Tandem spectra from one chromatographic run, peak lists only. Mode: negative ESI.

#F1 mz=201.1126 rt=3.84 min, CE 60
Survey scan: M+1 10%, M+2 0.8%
{"masses": [149.1075,139.1115,56.9015,51.9412], "heights": [785,1000,785,626]}

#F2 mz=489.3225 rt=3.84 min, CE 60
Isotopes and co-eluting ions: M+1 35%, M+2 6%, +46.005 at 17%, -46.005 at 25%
{"masses": [489.3206,215.1591,207.8129,150.1770,144.1827,96.9586,79.9557,79.1096,71.0114,61.9870,58.0073,57.0328], "heights": [511,426,425,381,424,616,671,420,380,1000,353,452]}

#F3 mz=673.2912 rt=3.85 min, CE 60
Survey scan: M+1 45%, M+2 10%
{"masses": [178.0225,133.0716,80.9637,79.9558], "heights": [26,26,1000,424]}

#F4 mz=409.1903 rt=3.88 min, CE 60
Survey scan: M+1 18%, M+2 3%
{"masses": [397.4714,309.3051,306.1120,96.9586,80.9638,79.9559,71.0344,61.9869], "heights": [24,23,24,29,1000,339,21,125]}

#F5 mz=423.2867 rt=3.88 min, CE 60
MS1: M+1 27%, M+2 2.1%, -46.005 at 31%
{"masses": [207.2488,95.0488,80.9640,61.9869,57.0331], "heights": [415,724,564,1000,646]}

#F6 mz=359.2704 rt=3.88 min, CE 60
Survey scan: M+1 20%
{"masses": [356.7516,329.8611,135.1378,95.0487,93.0331,61.9869], "heights": [513,565,483,911,1000,720]}

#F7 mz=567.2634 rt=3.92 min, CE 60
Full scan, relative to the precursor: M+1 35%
{"masses": [499.5558,369.6597,344.1235,331.3236,96.9588,95.9506,80.9637,79.9559,61.9868], "heights": [68,59,52,54,1000,98,73,359,268]}

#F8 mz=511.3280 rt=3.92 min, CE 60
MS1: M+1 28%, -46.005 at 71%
{"masses": [399.8624,166.2109,159.9949,96.9588,80.9637,79.9560,74.0937,61.9868,55.0629], "heights": [424,406,419,611,855,1000,408,928,389]}

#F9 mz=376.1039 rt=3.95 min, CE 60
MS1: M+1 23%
{"masses": [224.1333,150.9032,145.8092,80.9637,80.0609,79.9559,61.9869], "heights": [44,54,45,65,37,90,1000]}

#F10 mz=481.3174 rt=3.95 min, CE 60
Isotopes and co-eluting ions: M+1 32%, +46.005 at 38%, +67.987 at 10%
{"masses": [368.8834,309.7701,178.2302,79.9558,78.9573,61.9869], "heights": [195,151,140,317,155,1000]}

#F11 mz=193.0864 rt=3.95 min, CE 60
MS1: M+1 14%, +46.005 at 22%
{"masses": [153.9530,101.9236,61.9869,59.9645,50.9930], "heights": [74,1000,480,54,54]}

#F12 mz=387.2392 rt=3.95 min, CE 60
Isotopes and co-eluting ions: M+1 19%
{"masses": [339.3654,186.9265,160.9263,159.9059,124.8937,109.1180,100.9851,98.9747,80.9638,79.9559,69.0333,62.9352], "heights": [154,160,150,197,173,165,185,153,300,1000,152,145]}

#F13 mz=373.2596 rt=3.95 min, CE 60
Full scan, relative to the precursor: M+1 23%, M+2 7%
{"masses": [337.3123,158.8652,113.9010,80.9639,79.9560,67.9595,64.9995], "heights": [625,563,513,848,1000,515,444]}

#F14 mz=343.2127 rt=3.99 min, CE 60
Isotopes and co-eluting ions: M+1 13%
{"masses": [226.0266,173.0329,96.0592,79.9559,71.0039,63.0503,61.9870,59.0039], "heights": [814,925,831,967,806,768,1000,727]}

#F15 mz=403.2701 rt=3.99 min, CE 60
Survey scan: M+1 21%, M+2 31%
{"masses": [284.2166,181.0982,96.9587,79.9561,61.9867,59.0124], "heights": [240,208,246,328,185,1000]}

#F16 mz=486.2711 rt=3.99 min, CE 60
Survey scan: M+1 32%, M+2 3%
{"masses": [449.9122,363.9521,210.2164,96.9586,79.9560,61.9870], "heights": [26,29,25,61,119,1000]}

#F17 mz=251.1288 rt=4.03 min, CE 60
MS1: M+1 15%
{"masses": [173.8092,135.0440,122.0359,96.1020,81.0330,57.9410,57.0306], "heights": [588,1000,599,632,853,573,499]}

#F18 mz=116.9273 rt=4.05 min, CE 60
{"masses": [116.9273,100.9244,99.9244], "heights": [159,65,1000]}

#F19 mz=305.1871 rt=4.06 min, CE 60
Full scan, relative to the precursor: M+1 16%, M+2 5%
{"masses": [253.1100,216.7452,175.1411,151.0792,115.1398,108.0810,59.0125], "heights": [87,89,84,82,87,82,1000]}

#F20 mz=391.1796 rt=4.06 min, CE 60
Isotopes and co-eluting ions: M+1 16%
{"masses": [80.9637,79.9559,78.9575,61.9869], "heights": [1000,330,97,42]}

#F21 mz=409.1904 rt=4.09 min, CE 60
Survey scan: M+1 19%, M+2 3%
{"masses": [96.9587,80.9637,79.9559,61.9870], "heights": [264,1000,350,33]}

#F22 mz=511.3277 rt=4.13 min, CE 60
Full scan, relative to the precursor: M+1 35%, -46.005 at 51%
{"masses": [502.5764,332.7932,118.1381,61.9869], "heights": [585,549,504,1000]}

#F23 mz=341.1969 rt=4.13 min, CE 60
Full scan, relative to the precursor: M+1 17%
{"masses": [274.2043,165.8758,158.1025,57.0328,51.0244], "heights": [1000,956,846,882,737]}

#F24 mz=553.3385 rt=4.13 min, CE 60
{"masses": [520.9709,494.7572,363.3046,96.9586,95.9508,79.9558,61.9869,59.0123], "heights": [106,102,87,1000,175,460,155,100]}

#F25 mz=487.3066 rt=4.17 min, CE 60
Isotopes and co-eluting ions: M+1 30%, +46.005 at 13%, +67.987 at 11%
{"masses": [116.1372,113.0637,96.9587,80.9632,79.9561,70.0716,51.0478], "heights": [220,185,1000,184,281,188,139]}

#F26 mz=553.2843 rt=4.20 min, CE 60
{"masses": [207.8352,101.9206,96.9587,95.9508,79.9561,61.9870,61.9713], "heights": [68,56,1000,133,454,205,56]}

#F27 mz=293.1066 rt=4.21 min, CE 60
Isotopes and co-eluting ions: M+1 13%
{"masses": [278.1547,248.2240,147.8228,146.1892,96.9587,79.9558,67.0664,58.0606], "heights": [37,28,36,30,1000,159,28,26]}

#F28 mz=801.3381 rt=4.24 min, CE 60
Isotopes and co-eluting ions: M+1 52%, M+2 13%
{"masses": [212.9906,80.9638,79.9560,73.9114], "heights": [93,1000,432,82]}

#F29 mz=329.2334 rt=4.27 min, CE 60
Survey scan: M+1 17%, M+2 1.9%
{"masses": [265.0170,218.8758,112.8805,92.1152,79.9561,77.8776,57.0329], "heights": [795,745,720,638,872,692,1000]}

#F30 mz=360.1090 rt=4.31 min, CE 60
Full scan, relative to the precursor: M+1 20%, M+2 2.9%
{"masses": [61.9869], "heights": [1000]}

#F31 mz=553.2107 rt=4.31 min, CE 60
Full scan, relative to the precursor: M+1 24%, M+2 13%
{"masses": [373.3008,96.9587,79.9560,74.9748,61.9869], "heights": [121,1000,211,98,163]}

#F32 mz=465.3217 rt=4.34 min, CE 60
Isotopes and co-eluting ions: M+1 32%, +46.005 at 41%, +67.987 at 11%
{"masses": [293.0074,272.8304,96.9588,61.9869], "heights": [536,648,1000,507]}

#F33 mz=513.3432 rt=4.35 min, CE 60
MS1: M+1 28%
{"masses": [465.6675,382.2239,304.7602,120.0331,96.9585,80.9636,79.9560], "heights": [560,509,443,468,1000,887,840]}

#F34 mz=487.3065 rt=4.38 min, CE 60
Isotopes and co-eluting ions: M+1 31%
{"masses": [487.3070,348.8803,163.0770,129.1000,96.9585,79.9558,61.9868,59.0123,57.0329], "heights": [496,120,109,106,1000,113,124,95,175]}

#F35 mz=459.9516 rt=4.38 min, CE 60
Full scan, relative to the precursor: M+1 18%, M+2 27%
{"masses": [301.3659,162.8379,121.0281,120.0248,96.9587,79.0308,50.9431], "heights": [574,1000,521,454,792,400,416]}

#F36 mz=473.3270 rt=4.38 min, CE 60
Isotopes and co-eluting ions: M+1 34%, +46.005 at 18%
{"masses": [379.8295,96.9583,90.0471,83.0484,56.9936], "heights": [926,1000,721,795,659]}

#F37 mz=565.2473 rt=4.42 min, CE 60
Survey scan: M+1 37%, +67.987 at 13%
{"masses": [142.0451,96.9587,95.9507,79.9562,77.0335], "heights": [124,579,305,1000,163]}

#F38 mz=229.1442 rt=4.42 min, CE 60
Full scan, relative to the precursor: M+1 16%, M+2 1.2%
{"masses": [207.0471,167.1428,126.9041,88.0557,75.0078,60.0739], "heights": [570,1000,701,512,572,532]}

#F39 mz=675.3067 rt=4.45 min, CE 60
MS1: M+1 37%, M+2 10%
{"masses": [563.1427,546.3446,106.8945,80.9637,59.0126], "heights": [498,652,412,1000,647]}

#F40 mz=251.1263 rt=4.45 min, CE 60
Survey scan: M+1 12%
{"masses": [232.5885,183.1380,142.8978,118.4720,92.3431,78.4905,67.6056,65.4555,61.6180,60.8119,51.8410], "heights": [158,1000,196,165,707,158,148,163,124,145,148]}

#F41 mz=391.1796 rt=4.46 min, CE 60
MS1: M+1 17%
{"masses": [379.8864,278.9413,175.0673,137.0043,84.0201,80.9639,79.9558,78.9574], "heights": [78,65,73,64,59,1000,426,110]}

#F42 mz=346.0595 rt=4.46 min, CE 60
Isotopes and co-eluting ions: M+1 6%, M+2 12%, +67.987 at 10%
{"masses": [120.0008,85.0280,71.0125,69.0496,61.9869], "heights": [182,224,290,194,1000]}

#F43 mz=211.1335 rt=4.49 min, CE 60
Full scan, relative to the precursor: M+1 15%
{"masses": [146.3523,107.5839,92.3453,92.3395,78.5811,74.8410,73.6476,69.0318,68.2992,67.5861,64.0355,61.9868,56.1684,52.7314], "heights": [268,316,1000,659,278,257,257,277,280,264,303,578,256,245]}

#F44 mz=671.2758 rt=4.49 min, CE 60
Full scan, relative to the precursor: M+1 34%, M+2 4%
{"masses": [340.3586,162.6200,124.6142,92.3448,92.3402,80.9637,79.9561], "heights": [96,89,86,125,101,1000,142]}

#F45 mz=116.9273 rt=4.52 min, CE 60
{"masses": [116.9272,100.9245,99.9244], "heights": [138,103,1000]}

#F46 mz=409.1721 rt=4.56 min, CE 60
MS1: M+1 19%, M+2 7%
{"masses": [174.1519,96.9587,80.9637,79.9559], "heights": [40,265,1000,60]}

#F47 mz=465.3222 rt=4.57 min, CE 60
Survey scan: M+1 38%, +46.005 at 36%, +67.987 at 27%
{"masses": [347.8649,191.9412,132.9056,122.1589,96.9588,84.0589,79.9559], "heights": [553,611,517,498,1000,540,707]}

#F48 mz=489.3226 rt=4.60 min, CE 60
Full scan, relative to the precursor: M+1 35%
{"masses": [109.0810,92.0450,83.0487,61.9871,54.9520], "heights": [531,477,1000,453,410]}

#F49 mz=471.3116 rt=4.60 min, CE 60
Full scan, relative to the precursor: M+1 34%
{"masses": [471.3086,398.8262,343.1281,327.7730,205.7738,135.9688,135.9037,96.9585,89.0881,81.0239,79.9556,71.0491], "heights": [938,409,476,481,427,433,460,1000,461,380,555,420]}

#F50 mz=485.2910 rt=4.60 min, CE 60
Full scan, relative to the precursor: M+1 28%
{"masses": [336.6677,329.3646,302.1139,208.9004,162.0412,61.9869,58.0132], "heights": [857,776,842,731,766,1000,603]}

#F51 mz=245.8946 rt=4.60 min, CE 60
{"masses": [210.7794,204.5228,150.8003,129.7359,128.5397,92.3446,82.5717,78.9577,61.9869,58.5368,54.0915,50.7851], "heights": [43,31,36,29,32,42,34,40,1000,27,29,23]}

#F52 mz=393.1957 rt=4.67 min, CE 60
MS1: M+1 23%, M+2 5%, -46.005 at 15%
{"masses": [194.0930,161.9392,103.9249,96.9588,80.9638,79.9559], "heights": [97,107,115,391,1000,99]}

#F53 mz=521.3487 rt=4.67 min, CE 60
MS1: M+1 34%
{"masses": [483.4229,357.3715,227.0260,213.8898,152.1375,78.9579,75.9918,61.9871], "heights": [572,585,577,757,611,1000,469,578]}

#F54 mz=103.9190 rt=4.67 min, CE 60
{"masses": [103.9190,87.9239,70.3145], "heights": [1000,537,107]}

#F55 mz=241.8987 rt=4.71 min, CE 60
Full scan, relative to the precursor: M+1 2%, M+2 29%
{"masses": [103.9189,61.9869], "heights": [1000,197]}

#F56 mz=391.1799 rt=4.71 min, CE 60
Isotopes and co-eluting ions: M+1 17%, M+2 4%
{"masses": [103.0659,92.0541,80.9637,80.0649,79.9558], "heights": [154,125,1000,115,595]}

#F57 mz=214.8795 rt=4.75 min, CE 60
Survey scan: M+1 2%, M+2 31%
{"masses": [144.0079,122.8930,61.9869], "heights": [52,1000,532]}

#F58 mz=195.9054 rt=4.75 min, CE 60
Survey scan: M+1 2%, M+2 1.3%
{"masses": [160.8411,103.9189,61.9869], "heights": [58,1000,193]}

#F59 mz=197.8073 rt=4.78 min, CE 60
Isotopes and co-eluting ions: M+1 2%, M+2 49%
{"masses": [162.8381,160.8410,105.9232,104.9192,103.9188,61.9870,57.9108], "heights": [1000,355,80,208,239,716,41]}

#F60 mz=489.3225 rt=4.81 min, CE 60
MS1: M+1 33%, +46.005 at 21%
{"masses": [486.5443,405.1317,212.9811,73.0046], "heights": [1000,962,971,931]}

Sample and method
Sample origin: Rattus norvegicus
MS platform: Thermo Q Exactive Orbitrap
This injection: material: feces; treatment: normal saline (control); health: healthy control; chromatography: Reversed phase; ACQUITY UPLC HSS T3 (100 x 2.1mm, 1.8um); sample source: normal saline; duration: 2 weeks
Title: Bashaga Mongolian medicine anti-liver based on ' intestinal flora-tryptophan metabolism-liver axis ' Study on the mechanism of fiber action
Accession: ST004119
